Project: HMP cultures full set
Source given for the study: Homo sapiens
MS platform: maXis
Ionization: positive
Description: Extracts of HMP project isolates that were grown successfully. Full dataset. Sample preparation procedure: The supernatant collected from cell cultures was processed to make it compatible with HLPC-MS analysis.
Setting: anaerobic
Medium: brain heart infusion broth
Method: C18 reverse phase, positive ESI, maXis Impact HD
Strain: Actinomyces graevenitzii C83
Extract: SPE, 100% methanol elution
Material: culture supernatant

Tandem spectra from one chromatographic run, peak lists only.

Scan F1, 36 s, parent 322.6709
143.117 999
86.095 578
86.058 412
238.118 295
143.082 180
171.115 159
114.100 136
175.117 120
304.158 111
115.086 101
197.104 95
112.069 92
299.029 87
153.061 76
127.091 74
159.073 72
158.087 71
187.067 71
292.128 67
171.073 65
209.089 62
157.070 60
261.129 60
129.063 58
214.054 58
254.112 57
84.046 55
165.054 55
183.115 55
208.991 55
212.069 55
107.056 53
169.095 53
271.160 53
216.106 50
225.096 50

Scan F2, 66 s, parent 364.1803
112.085 999
247.111 953
84.047 558
107.054 441
130.047 441
249.163 430
225.120 418
355.176 395
121.990 383
180.074 383
298.122 383
138.090 372
305.692 372
121.084 360
127.086 360
199.089 360
156.093 349
235.121 349
136.080 337
142.044 337
235.075 337
117.053 325
142.096 325
169.101 325
274.084 325
263.083 314
143.066 302
130.016 290
278.160 290
346.186 290
80.047 279
133.037 279
226.031 279
352.164 279
132.100 267
145.099 267

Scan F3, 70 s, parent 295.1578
120.079 999
166.084 382
223.108 277
255.143 138
129.064 120
86.060 108
127.085 107
222.123 92
171.078 69
244.162 66
266.065 64
121.085 62
225.109 62
157.056 61
183.076 61
177.107 59
143.076 56
173.080 56
131.945 49
139.079 49
175.121 49
277.126 49
93.067 48
93.017 46
116.013 44
152.088 44
169.126 44
103.036 43
110.071 43
135.042 43
101.069 41
205.096 41
208.143 41
222.872 41
111.073 39
125.070 38

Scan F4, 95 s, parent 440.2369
155.080 999
127.085 799
240.172 370
440.240 290
411.724 247
143.081 245
230.150 198
86.059 193
325.191 184
156.083 167
412.224 158
171.080 153
197.130 148
142.047 146
171.113 134
416.220 127
213.132 122
173.092 118
268.161 115
129.100 113
432.225 108
286.183 106
245.129 101
399.178 99
128.081 94
437.679 92
350.693 90
199.130 87
255.141 87
306.811 85
327.120 85
144.084 82
245.097 82
279.147 80
383.214 80
199.074 78

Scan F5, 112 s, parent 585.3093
368.183 999
368.684 404
360.160 287
369.187 204
227.138 173
264.122 161
369.163 161
301.101 149
472.243 148
265.091 128
303.070 124
319.117 123
359.179 120
285.058 117
347.110 91
361.190 91
360.658 90
86.095 84
283.101 82
362.692 82
472.745 79
199.140 67
255.122 62
171.077 60
357.145 57
380.195 56
361.142 53
360.352 50
359.685 49
165.139 46
273.059 43
380.710 43
329.115 42
470.187 42
268.114 41
324.129 41

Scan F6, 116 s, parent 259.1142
259.112 999
84.079 314
154.071 273
112.025 135
129.101 131
160.098 116
215.118 105
233.120 101
237.121 97
86.098 94
179.050 94
91.053 90
132.102 90
171.078 79
197.116 71
242.136 67
128.033 45

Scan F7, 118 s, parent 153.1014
153.100 999
125.105 134
148.059 60
107.046 47
136.094 45
137.073 45
123.081 40
135.087 40

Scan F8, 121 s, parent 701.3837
249.120 999
250.124 143
475.253 133
476.257 32
227.136 26

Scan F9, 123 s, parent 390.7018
245.113 999
120.078 487
155.082 411
127.085 400
143.082 362
260.122 343
203.101 310
167.089 289
187.110 251
178.061 249
171.073 223
217.134 216
183.154 214
110.071 212
128.070 212
325.144 207
270.141 197
244.129 169
365.160 167
188.107 155
181.138 146
96.042 141
389.193 129
102.057 120
195.156 118
173.097 113
150.078 110
254.151 103
211.103 101
185.095 99
192.150 99
209.124 96
246.114 96
172.110 94
135.053 92
253.130 92

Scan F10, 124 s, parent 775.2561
775.263 999
127.087 583
677.284 475
256.092 397
264.097 314
155.079 274
431.156 248
282.111 220
143.081 196
658.181 182
678.271 177
330.109 158
210.097 156
102.054 149
254.112 149
310.108 149
170.065 146
424.218 146
515.180 146
171.071 144
659.177 139
153.063 132
286.135 132
417.196 125
422.202 125
261.094 123
183.111 120
268.131 118
679.287 118
314.123 113
399.184 113
129.100 111
763.391 111
309.155 109
260.126 106
380.106 106

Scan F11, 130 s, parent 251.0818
251.079 999
216.131 118
158.082 109
108.061 100
112.090 97
211.084 85
86.092 82
103.055 82
120.073 80
223.039 74
166.062 71
191.068 68
227.127 65
242.091 65
144.071 62
240.130 62
181.093 59
204.134 53
215.116 47
187.098 41
213.820 38

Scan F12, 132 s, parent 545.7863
203.102 999
260.123 945
127.086 707
545.784 554
155.081 529
366.694 300
444.737 225
402.229 209
311.181 174
416.226 157
261.127 154
367.198 134
416.725 123
86.059 122
242.113 104
112.087 97
204.103 93
268.131 92
465.255 92
171.076 90
294.154 90
537.291 90
446.201 89
235.084 86
368.207 83
536.776 82
139.084 80
395.207 77
190.058 74
233.133 72
197.103 71
169.133 69
448.219 68
340.214 67
269.159 66
493.268 66

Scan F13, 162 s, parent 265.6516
155.082 999
86.095 720
127.086 707
120.080 446
214.141 279
138.076 202
156.083 164
245.128 157
186.108 143
138.034 139
239.134 125
252.135 122
200.100 118
139.091 111
205.093 104
212.122 104
178.083 97
99.068 90
115.082 90
129.088 90
228.147 87
247.145 87
187.114 84
222.112 84
116.093 80
189.090 80
217.145 80
87.093 77
137.033 77
169.123 77
213.064 77
209.124 70
222.129 70
146.053 63
229.157 59
256.132 59

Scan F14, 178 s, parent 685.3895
685.390 999
572.305 429
459.221 249
526.299 141
573.305 116
229.153 92
460.227 72
362.172 51
116.070 49
211.145 39
348.185 35
527.299 30
461.225 28
251.141 27
460.278 27
504.321 26
302.168 22
230.114 20
541.277 20
432.238 19
120.080 19
528.356 19
197.134 19
215.136 19
571.325 19
682.323 18
325.196 18
461.272 18
683.326 18
205.125 17
279.135 17
347.127 17
187.110 17
473.202 17
364.228 16
124.152 16

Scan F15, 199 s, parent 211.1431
211.146 999
86.094 409
98.061 148
154.096 130
175.097 106
163.017 103
185.091 100
154.078 82
114.091 76
182.159 76
137.104 72
156.084 72
194.081 72
189.012 55
193.074 48

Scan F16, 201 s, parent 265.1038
265.101 999
252.100 197
234.159 155
249.792 151
85.071 143
151.001 88
180.015 88
128.983 80
138.061 80
159.023 80
263.087 71
196.098 63
244.029 55

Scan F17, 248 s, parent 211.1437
211.141 999
98.058 349
86.094 307
114.091 232
185.059 139
165.140 121
84.959 116
122.083 112
104.910 107
167.060 93
167.147 93
138.125 74
185.169 60

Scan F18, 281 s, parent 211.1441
211.146 999
99.986 129
207.041 112
113.031 108
153.163 99
98.059 73
86.094 69
143.988 65
162.024 47

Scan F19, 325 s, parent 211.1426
211.142 999
86.097 161
127.086 161
98.061 111
112.027 108
114.089 84
194.114 84
186.149 77
158.980 74
156.139 71
171.055 71
147.939 64
152.029 64
108.914 57
187.061 54

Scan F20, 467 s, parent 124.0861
124.085 999
115.956 20

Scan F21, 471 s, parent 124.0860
124.087 999
115.964 68

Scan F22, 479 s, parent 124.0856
124.087 999
83.058 32
107.061 29

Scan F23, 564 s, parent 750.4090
709.378 999
710.382 628
711.377 468
712.379 198
693.344 167
694.352 156
695.351 107
219.091 102
331.143 85
471.148 78
220.097 69
696.342 68
147.117 64
317.030 54
175.113 51
333.068 50
653.322 50
237.097 47
191.140 47
319.032 47
173.135 43
271.072 39
281.064 39
631.427 39
251.079 38
750.414 37
431.116 36
409.228 36
271.093 33
301.022 31
488.185 31
315.052 30
713.373 30
237.038 29
257.039 29
299.022 29

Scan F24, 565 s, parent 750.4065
709.379 999
711.381 541
710.383 465
219.093 250
712.381 161
693.348 153
695.348 77
471.151 66
387.207 52
694.364 49
750.406 44
713.386 43
331.143 40
282.065 38
473.154 37
505.193 37
271.079 36
655.336 36
299.022 35
709.461 34
409.224 33
332.152 32
694.321 32
315.054 32
317.036 28
521.223 27
307.195 26
653.333 26
371.180 26
487.182 26
309.021 25
337.131 25
220.099 24
441.300 23
696.342 23
159.116 22

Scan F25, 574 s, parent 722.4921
685.436 999
663.453 524
495.267 341
686.440 268
664.458 247
439.205 214
327.077 187
607.390 156
383.138 104
496.266 91
551.325 80
251.046 60
440.204 55
608.400 53
328.080 38
307.111 35
552.335 34
665.461 30
687.438 23

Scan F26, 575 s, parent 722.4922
685.437 999
663.453 616
495.269 303
439.204 237
686.445 225
664.453 216
607.397 160
327.077 128
551.327 93
552.338 74
587.544 67
665.470 59
496.263 58
251.047 54
383.136 43
384.138 41
440.208 34
327.337 34
687.452 32
282.281 30
383.101 29
363.172 28
565.571 26
328.091 24
497.285 23
685.671 23
219.126 22
174.949 21

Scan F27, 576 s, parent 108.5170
88.002 999

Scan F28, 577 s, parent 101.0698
101.071 999

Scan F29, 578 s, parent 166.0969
166.099 999
124.084 773
125.071 304
123.093 216
148.089 201
83.057 190
125.089 190
147.089 185

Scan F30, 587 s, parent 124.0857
124.085 999
83.060 31

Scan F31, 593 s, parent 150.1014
150.098 999
123.093 139
124.086 117
109.074 113
135.061 104
141.068 104
132.079 100
134.092 96
111.066 87
108.059 61
127.116 48

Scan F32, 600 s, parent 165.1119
165.112 999
124.085 476
148.088 402
125.082 140
147.090 80
149.071 74
120.077 63
123.091 62
121.074 60
122.089 56
82.050 55
79.056 53
87.059 53
107.056 51
135.108 51
134.092 50
126.080 48
84.062 44
150.063 38
152.095 38
83.061 34
106.063 34

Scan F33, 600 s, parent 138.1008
138.100 999
122.089 76
94.068 69
97.080 54
96.069 38
